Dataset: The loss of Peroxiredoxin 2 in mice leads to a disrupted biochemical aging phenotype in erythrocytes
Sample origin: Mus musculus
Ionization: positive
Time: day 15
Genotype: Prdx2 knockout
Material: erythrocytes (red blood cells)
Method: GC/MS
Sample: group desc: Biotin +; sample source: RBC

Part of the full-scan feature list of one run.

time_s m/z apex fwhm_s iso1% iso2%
883 332.4 8.4e5 2 - -
883 124.2 7.8e5 2 - -
883 164.2 7.4e5 2 - -
883 166.2 7.1e5 2 - -
883 153.2 7.1e5 2 - -
883 113.1 7.0e5 2 - -
883 110.1 6.9e5 2 - -
883 126.2 6.7e5 2 - -
883 152.2 6.2e5 1 - -
883 221.2 5.8e5 2 - -
883 139.2 5.7e5 2 - -
883 167.2 5.2e5 2 - -
883 464.5 4.5e5 1 47 -
883 138.2 4.4e5 2 - -
883 112.2 4.3e5 2 - -
883 220.3 4.1e5 2 - -
883 234.3 3.1e5 2 - -
883 114.2 2.8e5 2 - -
883 136.2 6.8e5 2 - -
883 99.1 5.7e5 2 - -
883 218.3 5.6e5 2 - -
883 190.3 3.8e5 2 - -
883 128.1 1.7e6 2 - -
883 219.3 1.3e6 2 - -
883 193.2 1.0e6 2 - -
883 191.2 8.9e5 2 - -
883 260.3 6.6e5 2 - -
883 352.4 5.5e5 1 - -
883 179.2 5.4e5 2 - -
883 104.1 4.7e5 2 - -
883 457.4 3.5e5 1 - -
883 98.2 3.5e5 2 - -
883 168.2 3.2e5 2 - -
883 129.1 2.9e7 1 16 18
883 73.0 1.7e7 1 11 -
883 329.3 1.7e7 1 24 5
883 75.0 1.0e7 1 - -
883 368.4 9.6e6 1 26 6
883 95.1 7.6e6 1 13 27
883 121.1 7.3e6 1 - -
883 353.4 6.6e6 1 27 6
883 119.1 6.4e6 1 - -
883 81.1 6.4e6 1 12 -
883 57.1 6.2e6 1 5 8
883 145.2 5.8e6 1 - -
883 107.1 5.4e6 1 - -
883 55.1 5.3e6 1 - -
883 69.1 4.9e6 1 - -
883 105.1 4.9e6 1 - -
883 328.4 4.9e6 1 - -
883 71.1 4.9e6 1 11 -
883 133.1 4.3e6 1 - -
883 93.1 4.3e6 1 - -
883 120.1 4.1e6 1 - -
883 159.1 3.9e6 1 - -
883 109.1 3.9e6 1 - -
883 79.1 3.8e6 1 - -
883 91.1 3.8e6 1 - -
883 147.2 3.6e6 1 - -
883 67.1 3.4e6 1 - -
883 161.2 3.3e6 1 - -
883 135.1 3.3e6 1 - -
883 247.3 3.3e6 1 25 6
883 255.3 3.2e6 1 20 6
883 143.1 3.1e6 1 - -
883 213.3 2.9e6 1 - -
883 83.1 2.9e6 1 10 29
883 458.4 2.8e6 1 30 11
883 160.2 2.5e6 1 - -
883 123.1 2.5e6 2 - -
883 117.1 2.5e6 1 - -
883 149.2 2.3e6 2 - -
883 163.2 2.3e6 2 - -
883 146.2 2.2e6 1 - -
883 327.3 2.2e6 1 - -
883 275.3 2.0e6 1 23 6
883 217.2 1.9e6 1 - -
883 132.2 1.9e6 2 - -
883 173.2 1.8e6 1 - -
883 203.3 1.8e6 1 - -
883 144.2 1.8e6 1 - -
883 157.2 1.7e6 1 - -
883 118.2 1.6e6 2 - -
883 106.1 1.6e6 1 - -
883 134.2 1.6e6 2 - -
883 443.4 1.6e6 1 28 9
883 122.2 1.6e6 2 - -
883 158.2 1.5e6 1 - -
883 77.1 1.5e6 1 - -
883 108.1 1.5e6 1 - -
883 94.1 1.5e6 2 - -
883 111.1 1.4e6 2 - -
883 326.4 1.4e6 1 - -
883 148.2 1.4e6 2 - -
883 175.2 1.4e6 1 - -
883 199.2 1.3e6 1 - -
883 215.2 1.3e6 1 - -
883 127.2 1.2e6 1 - -
883 92.1 1.2e6 1 - -
883 155.1 1.2e6 1 - -
883 233.3 1.2e6 1 - -
883 367.4 1.2e6 2 - -
883 137.2 1.1e6 2 - -
883 162.3 1.1e6 2 - -
883 189.2 1.1e6 1 - -
883 201.3 1.1e6 1 - -
883 115.1 1.1e6 1 - -
883 301.4 1.0e6 1 33 22
883 177.2 1.0e6 2 - -
883 185.2 1.0e6 1 - -
883 142.2 1.0e6 1 - -
883 56.2 9.9e5 2 - -
883 205.3 9.7e5 2 - -
883 116.1 9.7e5 1 - -
883 187.2 9.5e5 1 - -
883 174.2 9.3e5 1 - -
883 245.3 9.3e5 1 - -
883 171.2 8.9e5 1 - -
883 214.3 8.7e5 1 - -
883 246.3 8.7e5 2 - -
883 70.1 8.6e5 2 - -
883 259.3 8.5e5 1 - -
883 206.3 8.2e5 2 - -
883 80.2 8.1e5 2 - -
883 229.3 8.0e5 1 22 -
883 273.3 7.5e5 1 - -
883 274.4 7.4e5 2 - -
883 228.2 7.2e5 1 - -
883 103.1 7.0e5 1 - -
883 197.2 6.9e5 1 - -
883 227.2 6.8e5 1 - -
883 172.2 6.6e5 1 - -
883 200.3 6.4e5 1 - -
883 340.3 6.3e5 1 - -
883 204.3 6.2e5 2 - -
883 156.2 6.2e5 1 - -
883 141.4 5.8e5 1 - -
883 169.1 5.8e5 1 - -
883 78.1 5.8e5 1 - -
883 101.0 5.7e5 1 - -
883 196.3 5.4e5 1 - -
883 188.3 5.3e5 1 - -
883 216.3 4.9e5 2 - -
883 325.1 4.9e5 2 - -
883 241.3 4.9e5 1 - -
883 181.2 4.9e5 1 - -
883 195.3 4.9e5 1 - -
883 366.5 4.8e5 2 - -
883 192.3 4.5e5 2 - -
883 183.2 4.4e5 1 - -
883 231.3 4.4e5 1 - -
883 313.4 4.3e5 2 - -
883 211.3 4.3e5 1 - -
883 176.2 4.2e5 2 - -
883 212.1 4.2e5 2 - -
883 311.3 4.1e5 1 - -
883 186.3 3.9e5 2 - -
883 182.2 3.9e5 1 - -
883 198.3 3.9e5 1 - -
883 178.3 3.8e5 2 - -
883 90.3 3.8e5 2 - -
883 89.1 3.8e5 1 - -
883 283.2 3.8e5 2 30 17
883 202.5 3.7e5 2 - -
883 339.4 3.7e5 1 - -
883 194.3 3.6e5 1 - -
883 54.2 3.5e5 2 - -
883 180.2 3.4e5 2 - -
883 154.2 3.3e5 2 - -
883 365.5 3.3e5 1 - -
883 254.1 3.1e5 2 - -
883 61.1 3.1e5 2 - -
883 170.1 3.1e5 1 - -
883 202.1 3.1e5 2 - -
883 235.3 3.0e5 2 - -
883 456.5 3.0e5 1 - -
883 184.3 2.8e5 1 - -
884 68.2 1.0e6 2 - -
884 212.6 5.1e5 1 - -
884 53.2 3.8e5 1 - -
884 102.2 3.0e5 1 - -
884 240.9 2.8e5 2 - -
889 206.4 4.2e5 2 - -
893 206.3 3.5e5 2 - -
906 206.2 3.4e5 8 - -
916 206.5 4.6e5 2 - -
926 280.7 2.9e5 4 - -
932 206.2 2.7e5 3 - -
938 206.2 3.0e5 7 - -
948 206.4 4.3e5 4 - -
951 340.8 3.4e5 2 - -
953 311.3 3.4e5 3 26 -
957 206.4 4.3e5 2 - -
964 206.6 6.4e5 2 - -
965 72.4 2.8e5 2 - -
981 206.4 4.7e5 3 - -
983 129.0 3.6e5 1 - -
983 311.3 1.7e6 1 27 11
984 206.5 4.0e5 2 - -
989 206.2 3.5e5 2 - -
992 206.5 5.9e5 2 - -
993 280.7 3.7e5 1 - -
995 206.4 4.0e5 2 - -
995 96.0 3.2e5 2 - -
998 206.5 5.2e5 1 - -
1004 206.4 3.6e5 2 - -
1009 206.0 2.8e5 3 - -
1010 206.5 4.7e5 1 - -
1016 191.1 3.3e5 14 - -
1017 206.4 3.3e5 3 - -
1032 206.1 3.2e5 10 - -
1043 311.3 4.7e5 2 31 9
1045 206.3 4.6e5 2 - -
1047 193.1 2.8e5 4 - -
1048 72.5 4.9e5 2 - -
1063 206.4 3.1e5 2 - -
1067 72.5 3.5e5 5 - -
1070 206.4 4.0e5 3 - -
1071 72.4 3.5e5 2 - -
1074 146.7 2.9e5 1 - -
